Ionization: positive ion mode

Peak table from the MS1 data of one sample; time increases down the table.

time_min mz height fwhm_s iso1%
7.33 148.004 2.4e5 16 -
7.33 95.024 1.6e5 41 -
7.33 86.052 1.4e5 18 -
7.33 168.048 1.4e5 12 -
7.36 393.077 6.8e5 12 -
7.36 108.012 5.0e5 18 -
7.36 127.019 4.9e5 18 -
7.36 128.082 3.0e5 16 -
7.36 876.109 2.9e5 9 -
7.36 485.070 2.4e5 14 -
7.36 125.908 2.1e5 16 -
7.36 130.042 2.1e5 16 -
7.36 320.091 2.0e5 16 -
7.36 139.075 1.6e5 36 -
7.36 112.023 1.4e5 14 -
7.36 126.038 1.2e5 12 -
7.39 162.149 7.6e5 22 -
7.39 272.091 7.3e5 14 -
7.39 147.082 7.0e5 22 -
7.39 130.055 5.3e5 20 -
7.39 102.128 2.6e5 29 -
7.39 667.130 2.2e5 25 -
7.39 173.092 1.2e5 16 -
7.42 172.073 7.3e5 20 13
7.42 848.128 4.0e5 12 -
7.42 914.145 4.0e5 13 -
7.42 85.042 2.8e5 21 -
7.42 85.048 2.2e5 22 -
7.42 338.155 1.8e5 24 -
7.42 151.083 1.6e5 18 -
7.42 130.170 1.2e5 18 -
7.42 204.123 1.1e5 26 -
7.42 869.184 9.4e4 9 -
7.44 473.084 7.1e5 15 -
7.44 789.130 7.0e5 13 31
7.44 130.045 5.3e5 20 -
7.44 246.181 4.2e5 13 -
7.44 413.089 2.3e5 18 -
7.44 744.167 2.0e5 9 -
7.44 146.933 1.8e5 16 -
7.44 973.144 1.5e5 9 -
7.44 129.930 1.4e5 21 -
7.44 156.138 1.1e5 23 -
7.44 170.117 9.3e4 15 -
7.47 200.176 4.7e5 31 -
7.47 619.154 3.1e5 11 -
7.47 820.147 3.1e5 11 -
7.47 945.162 1.3e5 8 -
7.51 201.123 4.0e5 20 -
7.51 434.143 2.2e5 15 -
7.51 86.097 1.7e5 40 -
7.51 494.139 1.1e5 11 -
7.54 97.028 4.4e5 15 -
7.54 134.118 1.7e5 16 -
7.54 160.097 8.5e4 17 -
7.57 73.790 4.5e5 20 -
7.57 348.092 3.6e5 15 -
7.57 542.068 2.9e5 20 21
7.57 130.098 1.6e5 13 -
7.57 98.984 1.4e5 17 -
7.57 87.017 1.1e5 20 -
7.57 262.141 1.0e5 15 -
7.57 295.113 1.0e5 15 -
7.57 73.901 7.4e4 15 -
7.57 105.067 6.8e4 15 -
7.60 332.561 4.7e5 20 28
7.60 272.080 1.6e5 17 -
7.60 87.056 1.5e5 26 -
7.60 137.059 1.2e5 20 -
7.60 88.051 1.0e5 15 -
7.60 124.052 1.0e5 15 -
7.60 428.036 1.0e5 20 -
7.60 119.035 9.6e4 17 -
7.60 166.086 9.0e4 53 -
7.60 182.190 8.7e4 28 -
7.60 178.097 8.0e4 9 -
7.60 176.128 7.5e4 7 -
7.60 157.097 6.4e4 18 -
7.63 696.135 4.9e5 17 24
7.63 131.082 4.2e5 19 -
7.63 86.061 2.6e5 20 -
7.63 231.134 1.5e5 26 -
7.63 378.115 1.4e5 20 -
7.63 761.586 1.3e5 50 -
7.63 360.141 1.3e5 13 -
7.63 426.047 1.2e5 21 -
7.63 246.079 1.1e5 40 -
7.63 296.116 9.1e4 19 -
7.63 72.045 7.9e4 7 -
7.63 951.182 6.4e4 17 -
7.63 167.093 6.0e4 18 -
7.63 272.171 5.5e4 20 -
7.66 635.137 4.4e5 19 36
7.66 251.069 4.1e5 20 14
7.66 97.028 3.5e5 11 -
7.66 348.052 3.1e5 19 -
7.66 268.103 2.6e5 29 19
7.66 370.052 1.8e5 19 -
7.66 275.160 1.4e5 15 -
7.66 100.076 1.3e5 20 -
7.66 301.142 1.1e5 7 -
7.66 351.058 9.2e4 15 -
7.66 119.084 7.8e4 24 -
7.66 105.043 3.4e4 13 -
7.69 87.045 2.8e5 17 -
7.69 128.071 1.5e5 62 -
7.69 127.123 1.3e5 41 -
7.69 464.169 1.1e5 17 -
7.69 250.092 1.1e5 22 -
7.69 198.043 9.9e4 16 -
7.69 810.599 9.5e4 20 -
7.69 280.139 9.1e4 16 -
7.69 273.074 8.9e4 15 -
7.69 213.123 8.4e4 27 -
7.69 252.066 6.0e4 7 -
7.69 185.165 5.9e4 16 -
7.69 188.092 3.1e4 11 -
7.72 266.123 2.8e5 16 23
7.72 247.092 2.5e5 16 -
7.72 377.122 1.7e5 15 -
7.72 288.119 1.7e5 20 -
7.72 304.114 1.6e5 16 -
7.72 101.060 1.5e5 15 -
7.72 198.089 1.4e5 18 -
7.72 187.108 1.1e5 20 -
7.72 105.068 8.3e4 13 -
7.72 270.148 6.4e4 15 -
7.72 349.117 5.9e4 16 -
7.75 768.121 3.9e5 16 29
7.75 319.149 1.5e5 16 -
7.75 655.153 1.1e5 13 -
7.75 72.081 1.0e5 63 -
7.75 310.133 9.0e4 24 -
7.75 117.102 7.5e4 71 -
7.75 248.113 7.2e4 16 -
7.75 76.021 7.2e4 7 -
7.75 106.087 6.4e4 24 -
7.75 227.114 5.8e4 9 -
7.75 115.095 3.3e4 11 -
7.79 305.101 2.3e5 31 -
7.79 117.066 2.2e5 31 -
7.79 326.108 1.9e5 18 -
7.79 252.053 1.3e5 27 -
7.79 157.074 6.2e4 16 -
7.79 203.114 5.5e4 15 -
7.79 319.133 5.2e4 14 -
7.79 107.047 4.9e4 11 -
7.79 123.092 3.2e4 7 -
7.81 179.048 4.4e5 18 -
7.81 595.158 4.2e5 18 40
7.81 154.044 2.4e5 39 -
7.81 136.112 1.6e5 24 -
7.81 330.072 1.4e5 16 -
7.81 575.141 1.4e5 18 -
7.81 76.021 1.3e5 18 -
7.81 88.040 1.3e5 16 -
7.81 161.128 1.3e5 18 -
7.81 519.178 1.2e5 16 -
7.81 142.032 8.0e4 13 -
7.81 180.087 7.6e4 18 -
7.81 120.102 6.5e4 16 -
7.81 164.107 5.8e4 11 -
7.81 537.221 5.7e4 11 -
7.81 155.118 5.3e4 16 -
7.81 144.138 4.9e4 16 -
7.81 209.013 4.8e4 15 -
7.81 180.044 4.2e4 13 -
7.84 116.071 5.5e5 7 -
7.84 122.097 5.3e5 238 11
7.84 175.108 4.3e5 14 -
7.84 168.032 2.9e5 18 -
7.84 291.084 2.8e5 20 -
7.84 198.052 2.3e5 16 -
7.84 308.109 1.6e5 7 -
7.84 615.174 1.4e5 16 47
7.84 393.116 1.4e5 12 -
7.84 463.195 6.9e4 11 -
7.84 146.980 6.6e4 20 -
7.84 246.156 6.2e4 9 -
7.84 280.102 6.1e4 11 -
7.84 144.102 6.1e4 25 -
7.84 77.022 5.4e4 11 -
7.84 128.143 4.4e4 15 -
7.84 154.123 4.4e4 18 -
7.87 157.133 2.1e5 33 -
7.87 151.070 2.1e5 5 -
7.87 119.058 2.0e5 14 -
7.87 172.071 1.5e5 9 -
7.87 130.061 1.1e5 13 -
7.87 260.053 9.9e4 9 -
7.87 172.116 8.5e4 18 -
7.87 79.022 4.1e4 14 -
7.90 157.061 3.2e5 18 -
7.90 233.059 2.3e5 20 -
7.90 503.130 2.1e5 14 -
7.90 192.078 2.0e5 20 -
7.90 176.068 1.4e5 18 -
7.90 557.078 1.4e5 22 -
7.90 523.146 1.3e5 11 -
7.90 272.070 1.3e5 42 -
